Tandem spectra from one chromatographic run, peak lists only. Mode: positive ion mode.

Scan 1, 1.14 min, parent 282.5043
266.247 13
265.248 68
264.041 15
263.208 19
248.305 11
248.041 5
247.218 100
246.231 6
237.015 10
225.991 17
223.123 5
197.028 5
195.114 7
191.090 13
185.032 4
177.090 20
165.128 7
163.134 10
156.176 6
153.112 6
151.116 6
149.128 16
135.120 15
125.085 10
123.051 5
121.138 5
114.117 4
107.110 7

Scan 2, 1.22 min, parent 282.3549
266.231 8
265.214 88
264.202 10
263.219 31
262.860 5
248.215 16
247.220 100
245.157 12
237.027 9
228.001 6
226.035 24
205.124 5
198.185 6
191.155 10
184.217 8
177.096 15
165.122 5
163.155 16
156.110 5
152.904 5
151.066 10
149.099 17
147.091 6
137.149 5
135.072 16
125.114 10
123.117 6
109.111 6

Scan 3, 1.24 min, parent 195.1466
177.125 48
176.928 92
175.963 3
174.855 5
163.834 29
151.928 24
150.984 20
135.002 100
118.048 6
109.116 36

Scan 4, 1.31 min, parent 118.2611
106.460 100

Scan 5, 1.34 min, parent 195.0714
174.967 100
170.865 22
152.958 7
150.990 21
148.832 3
147.896 8
135.086 3
134.928 5
133.072 8
118.022 18
109.109 13
103.084 12

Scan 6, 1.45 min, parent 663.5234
644.736 5
635.086 5
625.952 4
618.410 4
617.976 11
616.924 12
616.581 4
613.342 4
611.178 6
609.218 4
608.332 41
607.511 5
607.290 100
603.882 4
601.964 6
601.116 4
591.959 4
575.307 4
572.335 4
563.949 4
552.306 54
551.572 8
551.242 79
497.173 7
496.290 20
495.202 32
408.334 4
336.312 4

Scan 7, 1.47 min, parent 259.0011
247.740 16
242.789 16
240.218 17
240.077 45
239.028 100
238.749 17
238.022 12
237.147 23
233.993 26
230.805 11
230.126 25
223.147 35
221.104 14
207.021 12
203.057 32
201.107 16
200.179 12
198.147 11
181.862 14
173.978 54
173.022 13
171.084 18
165.178 16
146.112 18
145.067 11
144.053 13
107.053 19
103.082 14

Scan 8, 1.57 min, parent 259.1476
257.005 21
242.073 7
241.812 12
241.123 49
240.216 11
239.032 100
231.117 19
230.772 11
230.153 16
229.926 21
228.959 7
228.022 5
221.058 44
211.210 6
209.138 6
204.231 12
203.147 10
201.121 20
195.891 10
177.083 12
173.949 86
173.012 6
165.053 9
155.175 7
144.060 19
125.090 13
117.139 7
106.990 9

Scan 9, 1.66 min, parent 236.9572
218.960 2
218.087 1
217.133 3
207.074 4
203.057 5
195.031 18
193.170 3
191.116 12
190.106 1
189.121 5
185.056 3
179.004 2
177.782 2
177.057 5
176.139 3
175.118 4
161.177 3
160.118 1
159.131 5
157.121 2
151.152 1
149.970 6
147.056 1
144.078 1
138.966 1
119.105 2
118.052 100
108.045 4

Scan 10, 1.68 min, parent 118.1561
108.897 100

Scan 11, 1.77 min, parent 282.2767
266.254 6
265.190 91
264.232 5
264.060 15
263.200 10
262.862 7
248.203 10
247.244 100
245.222 10
237.109 11
233.053 6
226.041 14
207.068 6
199.126 7
191.121 6
181.064 7
179.184 7
177.174 22
167.175 5
165.208 14
163.161 27
153.096 6
151.159 5
149.164 13
137.107 14
135.177 11
125.113 9
111.124 9

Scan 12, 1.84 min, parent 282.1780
266.192 6
265.237 64
264.200 5
263.205 12
261.935 5
248.140 15
247.231 100
246.141 5
245.107 8
239.176 5
237.030 10
225.990 20
224.114 5
211.147 8
210.212 4
205.069 6
198.256 7
195.169 8
191.240 13
184.146 5
183.111 4
177.128 18
163.121 10
149.092 15
137.088 12
135.138 17
128.135 4
111.131 14

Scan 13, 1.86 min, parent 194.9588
193.054 96
175.054 79
170.865 61
150.989 35
137.048 64
118.021 42
117.039 18
109.052 100

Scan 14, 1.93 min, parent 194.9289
177.959 16
177.017 55
176.086 45
175.018 100
161.116 28
152.928 13
152.044 92
149.990 23
135.022 61
117.125 20

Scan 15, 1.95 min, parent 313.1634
297.085 48
296.090 34
295.110 75
294.193 65
293.205 70
278.816 35
277.129 100
276.236 42
271.122 48
270.919 53
269.843 32
267.075 39
259.084 33
257.238 45
253.109 33
251.999 37
251.078 41
239.249 54
239.002 44
237.176 37
229.115 33
219.203 44
175.928 46
149.959 47
137.056 57
125.022 34
123.140 57
109.078 66

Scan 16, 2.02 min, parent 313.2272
309.087 20
308.771 13
297.104 100
296.098 44
295.116 100
293.151 79
292.241 14
277.105 15
269.835 14
269.181 13
268.241 14
257.191 62
251.928 20
239.129 18
237.214 16
234.178 15
219.147 22
214.236 15
211.210 17
205.003 22
177.156 13
175.084 25
136.999 14
134.053 15
124.929 22
123.100 74
109.133 18
101.083 14

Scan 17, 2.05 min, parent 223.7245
221.865 7
208.021 11
205.997 32
205.108 36
204.143 57
203.778 8
195.102 22
194.899 6
191.103 6
190.962 12
186.022 4
182.114 10
181.051 100
179.070 4
178.077 48
173.020 5
166.023 4
164.066 13
162.991 12
156.926 6
149.064 19
147.077 8
144.084 8
129.115 16
127.054 5
121.116 7
109.990 10
109.053 8

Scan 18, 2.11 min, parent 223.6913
220.927 5
214.164 14
206.039 10
205.004 97
204.090 43
200.918 37
200.116 5
195.079 61
191.030 30
182.897 8
181.071 83
179.803 6
179.116 35
178.119 100
177.161 13
172.865 5
169.115 11
165.022 9
164.053 9
153.146 20
145.146 5
138.110 23
128.116 28
126.084 7
119.109 29

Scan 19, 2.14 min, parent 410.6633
393.046 8
392.155 15
391.179 15
390.212 15
383.128 10
382.084 7
370.103 7
367.165 8
336.976 7
327.262 8
301.257 9
299.197 13
289.084 10
288.902 11
285.154 10
284.016 11
283.131 100
247.194 7
231.191 15
217.167 10
215.270 10
191.164 11
190.075 53
177.134 7
162.048 27
159.022 9
149.187 7
134.033 11

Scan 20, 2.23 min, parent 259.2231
241.874 10
241.181 8
241.026 35
239.906 7
239.165 40
237.084 10
231.834 15
221.991 12
217.991 7
217.133 19
216.084 8
200.209 8
198.866 10
187.133 20
173.982 100
173.085 14
171.959 7
171.157 26
163.206 7
153.053 12
144.093 13
137.160 15
129.084 11
123.126 13
121.115 7
109.053 8
105.113 9
103.103 9

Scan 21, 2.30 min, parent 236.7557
218.074 2
217.164 3
207.102 6
203.086 9
195.048 22
193.018 2
192.090 2
191.105 12
189.111 12
186.022 2
185.086 8
177.896 3
177.098 12
176.064 11
175.077 10
163.063 2
161.047 3
159.121 16
157.082 5
149.984 5
147.019 3
144.119 3
139.117 2
131.083 2
123.131 2
118.046 100
108.960 2
108.106 4

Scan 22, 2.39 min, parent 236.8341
219.115 1
217.096 6
207.087 7
203.073 5
195.012 14
193.128 3
191.119 12
190.048 2
189.124 12
185.039 2
179.064 2
177.925 1
177.081 8
176.073 7
175.095 8
173.188 2
160.153 2
159.123 15
157.128 3
151.183 3
149.959 7
147.051 3
143.980 2
139.022 2
131.162 3
118.059 100
107.935 4
102.023 2

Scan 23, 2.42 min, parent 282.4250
266.110 4
265.234 65
264.217 6
263.920 3
263.139 20
261.055 5
248.214 12
247.222 100
245.251 11
240.190 4
237.063 12
227.053 4
226.063 15
221.251 4
209.185 3
197.119 6
185.050 5
181.113 6
177.217 17
171.158 4
170.147 4
163.168 19
151.174 4
149.147 25
137.170 10
135.137 18
134.094 4
123.141 5

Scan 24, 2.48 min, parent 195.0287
176.959 31
175.803 10
174.997 45
170.984 16
155.028 53
151.022 18
147.116 10
135.053 4
127.018 4
125.998 100
107.147 18

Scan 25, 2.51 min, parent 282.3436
266.309 23
265.231 93
264.268 15
263.199 36
262.225 8
247.161 100
245.234 25
237.113 12
236.816 6
236.290 7
226.112 24
212.156 7
205.127 10
191.125 28
177.092 16
163.092 11
153.126 11
151.149 11
149.094 26
148.084 6
142.177 9
135.087 18
133.132 12
125.088 8
123.029 6
118.116 7
111.151 9
107.075 11

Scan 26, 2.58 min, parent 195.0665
176.951 84
175.955 38
152.928 42
148.022 26
131.140 79
127.053 100
126.146 37
118.158 13
117.959 35

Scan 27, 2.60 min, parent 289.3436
287.827 8
272.108 5
271.076 100
270.130 24
269.061 16
262.151 4
261.907 7
261.156 46
254.163 10
253.075 9
250.928 4
241.067 11
229.991 7
228.135 5
225.090 5
211.033 67
209.054 6
201.053 7
197.928 6
179.022 5
175.991 8
171.146 4
166.928 7
159.909 6
159.080 6
134.106 8
130.069 5
105.043 5

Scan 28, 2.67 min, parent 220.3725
209.150 8
203.185 27
202.951 11
202.163 100
201.883 21
201.068 48
199.051 2
191.087 3
178.140 11
177.051 12
174.115 3
163.177 2
161.104 45
159.086 9
155.100 3
150.053 3
146.020 7
144.991 9
139.053 8
133.042 12
121.061 18
110.959 5
109.114 2

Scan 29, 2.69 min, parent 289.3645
272.803 11
272.319 20
272.037 36
271.108 87
270.760 14
270.225 27
270.006 11
261.199 52
260.194 19
259.086 14
253.097 11
246.928 17
244.021 24
241.020 19
234.980 31
230.038 23
227.178 9
221.960 16
217.178 9
211.053 100
202.914 12
176.150 9
164.209 17
161.072 11
134.101 16
131.158 10
129.990 9
107.036 52

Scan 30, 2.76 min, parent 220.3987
203.128 23
202.794 7
202.081 100
200.950 28
199.997 3
195.963 2
195.810 2
192.896 1
189.116 4
177.930 9
177.084 1
175.100 9
172.896 3
163.053 3
161.108 61
155.112 2
149.121 10
147.146 1
145.053 3
135.022 2
118.070 4
111.145 2
109.092 5
107.146 1
102.052 6

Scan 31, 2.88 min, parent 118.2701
111.991 100

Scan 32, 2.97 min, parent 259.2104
248.055 45
245.209 15
243.115 7
241.889 29
241.290 10
241.040 47
240.046 16
239.169 20
238.950 23
237.007 19
235.877 36
234.803 13
231.064 8
230.285 15
229.053 17
215.022 9
213.077 39
203.099 8
193.209 12
188.116 14
179.053 8
177.178 9
173.981 100
170.178 11
161.147 7
135.107 7
130.115 51
103.028 19

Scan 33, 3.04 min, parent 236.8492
218.940 2
218.090 4
217.000 3
207.180 2
206.924 2
203.025 10
195.000 14
192.950 3
192.125 2
191.078 9
190.057 2
189.126 9
185.094 5
179.122 2
178.020 5
177.042 5
176.104 6
175.104 11
161.125 3
159.118 12
157.128 5
151.103 2
150.037 11
147.085 3
131.137 2
118.047 100
108.048 3
102.057 2

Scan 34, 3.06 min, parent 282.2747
265.233 59
264.102 5
263.102 14
248.278 10
247.195 100
237.038 22
226.088 6
225.929 14
206.990 5
205.929 5
205.133 7
195.146 8
191.181 6
189.193 6
185.160 5
177.141 7
167.124 8
165.155 9
163.090 9
153.010 5
149.083 10
137.172 6
135.172 8
133.073 7
128.142 6
121.112 7
111.100 5
109.144 9

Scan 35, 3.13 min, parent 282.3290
266.256 13
265.226 90
263.132 34
248.195 14
247.203 100
245.204 17
237.058 14
227.139 9
226.026 25
221.044 11
191.235 17
184.131 7
182.174 7
181.155 8
177.120 19
167.141 6
165.170 6
163.190 15
162.147 6
149.191 11
147.069 7
137.075 12
135.150 19
133.137 7
123.133 12
122.058 7
121.097 15
111.121 12

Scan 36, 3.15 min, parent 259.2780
257.178 13
250.953 8
249.024 16
242.897 8
241.899 24
241.049 10
240.205 13
239.866 25
239.207 6
235.859 28
231.959 16
230.051 11
221.042 8
213.048 13
204.164 6
201.139 17
200.084 10
199.026 20
187.141 10
179.116 5
173.990 100
160.116 8
145.123 7
144.928 11
133.087 6
123.053 7
119.115 7
116.114 8

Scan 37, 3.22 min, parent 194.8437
176.896 17
175.902 31
175.116 35
174.020 18
167.022 54
165.053 74
125.989 100
118.094 2
116.991 93

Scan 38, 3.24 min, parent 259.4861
256.031 4
250.210 11
243.803 4
242.150 16
241.906 35
241.072 16
240.230 10
240.054 15
235.837 32
233.772 5
232.255 4
231.962 13
230.123 12
229.022 9
227.147 10
218.034 11
216.991 4
212.959 5
187.048 8
173.973 100
168.053 11
165.834 4
159.022 13
157.990 6
155.959 8
144.000 13
130.084 6
106.126 6

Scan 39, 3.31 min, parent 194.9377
176.939 100
175.022 16
164.928 26
151.866 15
151.084 37
148.991 31
126.013 36

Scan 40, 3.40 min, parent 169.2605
150.807 18
149.056 100
126.940 5
125.959 31

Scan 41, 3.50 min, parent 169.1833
151.032 35
148.990 100
121.083 11
118.072 3

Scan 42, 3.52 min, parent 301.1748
292.115 1
284.042 20
283.053 100
282.104 9
281.129 4
280.828 3
280.144 3
278.741 10
276.793 2
266.978 1
265.017 3
264.210 2
256.104 2
247.089 3
244.049 2
241.075 6
240.017 2
239.005 2
211.090 1
189.070 3
186.953 10
180.084 3
176.039 2
163.094 4
154.960 1
149.178 2
134.965 2
133.178 2

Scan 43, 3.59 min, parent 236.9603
219.052 5
218.086 1
217.037 5
207.959 1
207.077 5
203.123 5
195.044 16
193.025 2
191.099 9
190.095 1
189.148 6
186.115 2
185.065 1
179.082 1
177.036 7
176.091 5
175.125 4
165.086 1
160.158 1
159.102 11
157.098 1
151.099 1
150.019 5
147.157 4
139.086 1
131.093 2
118.032 100
108.026 3

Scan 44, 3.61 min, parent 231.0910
229.087 4
214.069 13
213.866 4
213.055 100
211.017 21
209.177 6
207.928 3
203.054 10
201.157 6
200.907 14
198.990 11
196.060 10
195.058 3
187.921 8
187.172 8
184.992 8
184.022 7
182.990 7
182.000 5
181.089 34
171.084 8
161.959 8
159.084 5
144.116 7
142.928 11
140.989 20
128.960 7
114.959 8

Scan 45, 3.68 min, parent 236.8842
219.227 2
218.951 3
218.025 2
217.109 5
209.071 3
207.118 4
205.066 2
203.058 9
195.034 15
193.070 1
191.097 11
189.070 6
185.071 4
177.989 3
177.024 8
175.995 3
175.096 6
173.116 2
160.148 2
159.130 16
157.116 3
151.142 2
149.979 5
147.031 3
133.075 2
131.033 3
118.037 100
108.120 4

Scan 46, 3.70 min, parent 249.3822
231.053 52
230.102 34
229.153 12
228.810 10
221.046 34
217.053 12
216.045 20
212.985 23
205.149 15
203.986 31
199.032 13
197.991 10
189.975 19
189.200 11
189.020 73
188.075 19
187.094 100
177.180 9
176.115 12
171.129 15
169.927 12
161.108 33
160.084 15
159.051 73
157.115 23
133.075 15
131.026 33
120.061 15

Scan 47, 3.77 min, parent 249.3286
247.179 35
238.178 25
231.095 100
230.015 85
221.148 40
219.961 35
219.120 84
218.052 31
213.031 70
204.959 33
204.237 45
201.128 19
193.053 23
191.053 28
189.031 79
188.053 24
187.062 47
186.053 28
185.188 85
180.132 30
170.141 24
162.998 30
159.060 30
154.053 20
138.053 30
135.159 46
131.144 30
129.052 19

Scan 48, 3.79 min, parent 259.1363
248.990 14
242.847 12
242.005 11
241.012 74
240.197 42
239.069 18
236.900 17
235.783 36
230.959 15
230.236 24
218.950 10
215.077 15
213.868 18
213.074 26
207.053 10
200.992 14
200.166 21
199.050 17
197.085 22
187.065 21
181.897 11
179.147 10
175.022 16
173.994 100
173.208 15
173.036 80
161.022 16
103.084 25

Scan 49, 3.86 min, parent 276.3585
258.146 2
256.958 1
252.729 2
248.067 2
247.111 1
234.242 1
230.111 1
217.115 7
216.091 100
199.089 38
190.106 2
189.097 22
173.153 2
172.127 1
169.088 1
162.138 2
150.002 6
148.086 2
145.146 2
127.107 2

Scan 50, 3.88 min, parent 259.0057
256.863 8
242.092 19
241.015 53
240.039 54
239.167 79
236.892 6
236.019 9
235.774 17
235.085 8
231.180 10
229.022 9
224.991 7
222.116 10
216.959 6
216.141 11
207.070 11
199.169 14
198.951 11
196.934 10
195.171 20
193.189 12
190.053 13
187.052 11
173.998 100
147.052 7
130.959 9
121.113 7
117.073 6

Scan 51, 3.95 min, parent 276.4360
274.763 13
259.074 23
258.710 7
258.103 38
257.200 45
252.773 29
248.058 8
247.768 9
247.048 14
233.132 21
230.163 11
217.061 11
216.127 100
213.062 15
199.099 67
196.116 11
190.208 7
189.193 25
188.035 7
187.141 22
167.084 8
162.956 14
160.141 18
158.045 15
156.084 8
148.115 8
120.128 18
107.053 8

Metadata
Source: Fungi
Mass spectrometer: amaZon X
Preparation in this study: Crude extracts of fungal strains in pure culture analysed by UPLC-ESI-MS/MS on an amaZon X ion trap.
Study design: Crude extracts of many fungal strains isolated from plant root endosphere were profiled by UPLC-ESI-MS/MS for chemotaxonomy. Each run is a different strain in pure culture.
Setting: root endosphere isolate
Material: crude extract of pure fungal culture
Method: UPLC-ESI-MS/MS, amaZon X
Title: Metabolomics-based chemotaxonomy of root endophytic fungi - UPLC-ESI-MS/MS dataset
